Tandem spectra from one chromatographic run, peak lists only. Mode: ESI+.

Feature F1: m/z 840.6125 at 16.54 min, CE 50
# Ion m/z	rel_int
828.4800	2859
813.4267	2825
777.4259	3875
767.4454	7651
691.1092	3125
671.3722	4324
656.3701	5264
654.3612	10000
610.3041	3391
553.3124	6270
538.2252	3633
524.2490	3376
499.2556	2382
467.1891	4028

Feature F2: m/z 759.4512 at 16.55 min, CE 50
# Ion m/z	rel_int
655.3704	7339
654.3549	10000
593.3210	8032
400.1636	9395

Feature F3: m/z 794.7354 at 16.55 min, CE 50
# Ion m/z	rel_int
656.1168	4214
177.5738	3892
119.5723	4253
110.0711	10000
84.0808	4915

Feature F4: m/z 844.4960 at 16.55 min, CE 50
# Ion m/z	rel_int
773.1829	8101
767.4399	10000
654.3646	8605

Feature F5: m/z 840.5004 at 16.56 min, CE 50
# Ion m/z	rel_int
837.8904	5200
820.4935	3550
797.4090	4651
792.4460	3464
772.9417	3669
767.4446	10000
749.4495	4099
654.3572	6060
524.2417	3418
467.1903	3384
400.1589	3989

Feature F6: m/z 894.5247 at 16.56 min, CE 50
# Ion m/z	rel_int
654.3592	10000
573.4282	7847
534.5395	7775
481.9414	7135
481.2424	6889

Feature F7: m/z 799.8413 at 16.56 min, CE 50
# Ion m/z	rel_int
772.4168	6553
767.4474	8076
654.3533	10000

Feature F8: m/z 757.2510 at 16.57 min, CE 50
# Ion m/z	rel_int
749.4517	4794
728.3751	3727
706.4037	4285
655.3541	6241
654.3537	10000
553.3055	5061
467.1895	4034
455.6473	3270

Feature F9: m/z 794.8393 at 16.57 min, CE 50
# Ion m/z	rel_int
472.0443	10000

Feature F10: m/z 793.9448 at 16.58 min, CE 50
# Ion m/z	rel_int
460.6586	5708
185.3237	4993
110.0714	10000
96.7294	5098

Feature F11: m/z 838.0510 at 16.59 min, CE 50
# Ion m/z	rel_int
319.3106	2783
310.1635	2957
129.1017	4592
110.0710	10000

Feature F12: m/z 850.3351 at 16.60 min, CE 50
# Ion m/z	rel_int
772.9323	8999
767.4491	9878
654.3523	10000
470.2194	8218

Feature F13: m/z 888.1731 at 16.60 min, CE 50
# Ion m/z	rel_int
870.2725	10000
501.7703	9914

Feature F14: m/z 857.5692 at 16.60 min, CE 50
# Ion m/z	rel_int
798.1649	9015
790.4794	10000
630.3103	9225
500.7694	9822

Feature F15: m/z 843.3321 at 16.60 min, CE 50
# Ion m/z	rel_int
839.5494	4529
838.7866	5166
772.9289	4417
767.4380	5034
654.3593	10000
553.3109	3833

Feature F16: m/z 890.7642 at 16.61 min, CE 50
# Ion m/z	rel_int
866.5070	3557
831.4622	2244
820.4887	2483
813.4025	2776
772.9270	3701
772.4238	2627
768.4453	4087
767.4384	10000
749.4433	2991
726.3819	2629
693.3865	2343
656.3702	2944
655.3612	4546
654.3564	8931
553.3121	4927
524.2493	2595
467.1900	3413
466.2762	2351

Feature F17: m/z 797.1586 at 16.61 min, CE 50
# Ion m/z	rel_int
795.3845	3762
772.9149	2471
772.4222	3298
768.4487	2847
767.4421	8848
749.4503	2793
693.3879	2822
655.3603	3445
654.3549	10000
637.3345	3306
628.3345	2542
607.3599	2588
553.3090	6113
538.2239	3623
536.2827	2279
528.2545	2654
524.2494	3140
400.1643	2844

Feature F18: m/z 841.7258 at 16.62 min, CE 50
# Ion m/z	rel_int
820.4888	2795
772.4244	4072
768.4442	4385
767.4368	10000
749.4412	3518
726.3806	2593
655.3600	3770
654.3580	8701
637.3351	3059
600.2919	2581
554.2932	2610
553.3112	5122
538.2280	2759
524.2447	3481
484.2900	2408
476.2650	2374
467.1909	4297
445.2111	2489

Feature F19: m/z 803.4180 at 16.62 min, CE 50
# Ion m/z	rel_int
1129.0187	10000
982.2604	8706

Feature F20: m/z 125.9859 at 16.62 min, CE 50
# Ion m/z	rel_int
108.0441	10000
84.9596	5864
83.3021	3418
53.3679	2825

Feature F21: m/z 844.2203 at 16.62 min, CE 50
# Ion m/z	rel_int
842.4957	6982
767.4396	10000
749.4744	5967
654.3557	8975
554.2973	4265
491.2410	4443
453.2418	4363

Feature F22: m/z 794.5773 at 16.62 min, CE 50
# Ion m/z	rel_int
611.1262	3379
187.9813	3059
133.1669	3596
110.0716	10000
84.0805	9756

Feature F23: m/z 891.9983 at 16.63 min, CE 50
# Ion m/z	rel_int
866.5223	5718
850.6431	4307
804.4088	4468
787.4435	5000
772.4175	4946
767.4454	8379
749.4316	7466
655.3617	6172
654.3619	10000
637.3277	3701
603.2837	4119
553.3076	4307
535.3141	4563

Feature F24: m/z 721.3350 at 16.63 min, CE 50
# Ion m/z	rel_int
719.1920	10000

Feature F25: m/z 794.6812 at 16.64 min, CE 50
# Ion m/z	rel_int
321.0787	4387
308.9014	4746
120.0804	8271
110.0715	10000
103.0250	4355
84.0807	5957

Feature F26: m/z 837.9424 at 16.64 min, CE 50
# Ion m/z	rel_int
603.1703	3171
465.5661	3127
212.0931	3076
129.9844	2993
129.1021	3411
120.0800	4438
110.0714	10000

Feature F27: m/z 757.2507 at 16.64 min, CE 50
# Ion m/z	rel_int
726.3762	6064
654.3615	10000

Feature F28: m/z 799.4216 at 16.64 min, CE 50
# Ion m/z	rel_int
767.4429	10000
654.3599	6909

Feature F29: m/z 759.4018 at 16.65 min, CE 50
# Ion m/z	rel_int
654.3638	10000

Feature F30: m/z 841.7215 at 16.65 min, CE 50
# Ion m/z	rel_int
813.4352	3057
772.4132	3066
768.4477	4375
767.4412	10000
749.4384	4917
736.4048	2932
714.3469	2451
696.3748	2751
655.3636	3977
654.3545	9717
637.3320	2891
563.3058	2668
553.3105	4758
538.2297	3538
524.2477	3220
497.2143	3501
467.1870	3618
400.1624	3508

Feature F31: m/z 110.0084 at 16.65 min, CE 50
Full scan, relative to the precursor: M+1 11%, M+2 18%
# Ion m/z	rel_int
99.7603	9027
94.6096	9833
93.3088	8956
88.0286	8884
40.7350	10000

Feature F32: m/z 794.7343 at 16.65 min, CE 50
# Ion m/z	rel_int
654.7622	10000
451.2426	8830

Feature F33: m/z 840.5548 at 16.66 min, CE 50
# Ion m/z	rel_int
767.4372	10000
699.6399	6066
654.3627	8170
644.6891	5574
636.8457	5924
553.3046	6707
546.2523	5425
445.2036	5664

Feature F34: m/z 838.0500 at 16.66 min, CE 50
# Ion m/z	rel_int
511.3518	3152
133.9172	2566
129.1019	3059
125.0559	2644
120.0809	4441
110.0714	10000

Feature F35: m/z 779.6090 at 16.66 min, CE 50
# Ion m/z	rel_int
3350.7815	9819
1656.0602	9375
950.3784	8525
942.1819	9316
868.8545	9326
862.9810	10000
855.0445	9912

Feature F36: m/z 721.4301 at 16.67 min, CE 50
# Ion m/z	rel_int
1376.5826	5771
1043.2281	5166
971.1780	5757
771.3911	5449
721.5269	8750
721.2468	10000

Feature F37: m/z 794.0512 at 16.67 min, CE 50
# Ion m/z	rel_int
692.2162	4192
529.0663	4829
398.6593	3718
170.8047	4150
110.0716	10000
86.0963	5229
84.0805	5479

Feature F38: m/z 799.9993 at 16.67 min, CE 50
# Ion m/z	rel_int
798.0923	7939
796.3730	10000
767.4341	6538
654.3680	5864
553.3100	5840

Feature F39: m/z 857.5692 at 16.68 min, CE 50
# Ion m/z	rel_int
852.5480	10000
844.7330	9235

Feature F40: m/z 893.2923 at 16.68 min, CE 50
# Ion m/z	rel_int
874.1554	5586
767.4435	10000
654.3624	8428

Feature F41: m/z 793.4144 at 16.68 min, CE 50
# Ion m/z	rel_int
525.7915	5693
361.7837	5649
110.0712	10000
86.0963	8921
84.0806	7427

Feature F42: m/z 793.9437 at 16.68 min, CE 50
# Ion m/z	rel_int
308.9349	4709
133.1702	5420
129.1019	6021
110.0714	10000
84.0805	9629

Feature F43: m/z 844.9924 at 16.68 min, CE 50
# Ion m/z	rel_int
767.4400	8888
749.4366	10000

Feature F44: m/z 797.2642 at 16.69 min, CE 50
# Ion m/z	rel_int
795.4205	2839
772.9229	5405
772.4324	5386
768.4465	3484
767.4454	10000
750.4255	3333
708.3632	2715
655.3641	3538
654.3623	9419
637.3351	3440
620.8521	4224
591.8204	2668
553.3109	4802
538.2260	3074
528.2501	3057
524.2515	2585
467.1885	7036
400.1580	3057

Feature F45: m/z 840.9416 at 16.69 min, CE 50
# Ion m/z	rel_int
820.4860	5542
772.4296	5454
768.4435	3718
767.4426	9219
749.4381	3755
693.3935	3013
655.3611	3838
654.3587	10000
637.3257	3289
554.2807	3584
553.3126	4314
538.2271	3127
527.7991	3438
524.2407	3120
467.1875	4839
445.2102	3140
407.2070	3391
400.1619	5054

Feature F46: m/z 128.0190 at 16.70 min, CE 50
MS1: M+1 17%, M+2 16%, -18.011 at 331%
# Ion m/z	rel_int
118.8975	2523
82.0653	10000
69.0632	2998

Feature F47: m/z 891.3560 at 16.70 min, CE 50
# Ion m/z	rel_int
866.5173	4146
865.5022	3525
820.4775	3608
806.4208	3176
768.4454	2856
767.4422	10000
749.4509	4590
727.3904	3015
725.3892	2983
655.3643	3774
654.3593	9131
638.3311	3027
553.3049	4250
524.2492	2637
497.2177	2673
467.1911	2659
423.1979	3059
412.2235	3867

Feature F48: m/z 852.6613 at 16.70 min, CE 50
# Ion m/z	rel_int
795.4732	7168
751.4068	10000

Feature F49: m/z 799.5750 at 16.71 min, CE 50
# Ion m/z	rel_int
767.4343	9521
676.3803	6914
663.5633	7637
654.3591	10000
516.5421	9692

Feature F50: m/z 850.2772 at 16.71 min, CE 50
# Ion m/z	rel_int
767.4387	10000
736.3903	7315
655.3601	9091

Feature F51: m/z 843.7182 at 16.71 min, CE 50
# Ion m/z	rel_int
767.4454	6465
754.3943	3472
654.3555	10000
610.3212	3716
602.3134	3816
463.2508	3462
432.5919	3176

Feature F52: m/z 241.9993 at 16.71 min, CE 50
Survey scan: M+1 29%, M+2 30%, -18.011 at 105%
# Ion m/z	rel_int
228.4137	6597
218.9826	10000
94.1680	7217
53.7318	5796

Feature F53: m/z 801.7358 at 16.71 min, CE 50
# Ion m/z	rel_int
798.7879	10000
649.0645	6245
641.3903	5264

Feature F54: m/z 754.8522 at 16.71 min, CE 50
# Ion m/z	rel_int
430.4187	7017
271.3510	8477
228.4272	10000
157.4793	6353
141.5441	6641
128.5969	7227
94.1588	7017
84.7704	8672

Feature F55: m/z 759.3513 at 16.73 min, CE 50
# Ion m/z	rel_int
1715.5341	10000
1122.6641	8735
950.7728	8174
871.4432	7974
813.1583	8096
766.3248	7578

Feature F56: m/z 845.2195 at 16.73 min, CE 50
# Ion m/z	rel_int
2606.6567	7822
2367.9705	7739
961.1407	10000

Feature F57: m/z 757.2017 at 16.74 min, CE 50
# Ion m/z	rel_int
654.3550	10000
553.3136	7551
504.8024	5251

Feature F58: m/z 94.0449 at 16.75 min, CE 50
# Ion m/z	rel_int
94.0452	1385
82.0139	869
71.0291	10000
62.0237	3264
42.0338	575

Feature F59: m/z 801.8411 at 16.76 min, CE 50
# Ion m/z	rel_int
794.7614	10000
654.3640	8789
479.1833	9126
450.2346	8626

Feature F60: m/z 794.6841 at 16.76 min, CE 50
# Ion m/z	rel_int
594.4185	5020
257.8776	4114
110.0712	9932
88.0793	3894
86.0963	6406
84.0809	10000

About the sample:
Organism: Homo sapiens (uninfected)
Mass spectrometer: Thermo Orbitrap Exploris 240
Treatment: vehicle (DMSO)
Time: 12 h
Health: uninfected
Material: red blood cells
This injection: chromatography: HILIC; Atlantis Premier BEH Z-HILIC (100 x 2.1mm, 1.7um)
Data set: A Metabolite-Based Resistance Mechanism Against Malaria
